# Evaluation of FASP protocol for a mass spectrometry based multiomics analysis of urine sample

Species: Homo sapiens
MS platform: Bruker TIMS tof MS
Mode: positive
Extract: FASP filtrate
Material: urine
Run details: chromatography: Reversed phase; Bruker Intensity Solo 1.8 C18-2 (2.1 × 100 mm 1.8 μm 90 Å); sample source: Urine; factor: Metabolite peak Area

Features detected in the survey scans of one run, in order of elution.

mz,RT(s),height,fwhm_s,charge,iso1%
511.121,116,2.0e3,11,1,31
163.048,117,3.0e3,13,-,-
227.063,117,2.0e3,15,-,-
65.038,117,1.9e3,9,-,-
166.048,118,2.1e3,8,-,-
369.037,119,3.5e3,19,-,-
151.048,119,2.7e3,9,-,-
168.111,119,5.5e3,18,-,-
268.058,119,3.9e3,15,-,-
139.048,119,2.5e3,18,-,-
143.087,121,2.2e3,9,-,-
345.143,121,2.8e3,17,-,-
190.058,122,2.3e3,9,-,-
358.047,122,2.1e3,12,-,-
262.144,122,2.0e3,16,-,-
286.141,123,2.0e3,6,-,-
177.085,124,3.1e3,11,-,-
221.062,124,2.8e3,10,-,-
208.069,124,2.4e3,7,-,-
226.079,125,9.0e3,12,1,15
328.100,126,2.9e3,11,1,31
196.058,126,1.8e3,14,-,-
231.094,127,8.2e3,17,1,15
406.176,127,5.3e3,9,1,21
368.151,127,5.3e3,5,1,19
112.049,127,4.6e3,8,-,-
294.116,127,2.9e3,6,-,-
357.208,127,2.7e3,5,1,24
397.152,127,2.6e3,8,1,28
273.141,127,2.4e3,4,-,-
69.044,127,2.2e3,13,-,-
342.142,127,2.0e3,3,-,-
245.146,127,9.4e3,6,1,12
304.146,127,8.9e3,3,1,17
359.188,127,8.1e3,3,1,20
330.114,127,6.8e3,3,1,18
371.108,127,6.3e3,4,1,17
157.070,127,5.8e3,12,-,-
275.156,127,5.6e3,5,1,18
228.084,127,4.9e3,3,-,-
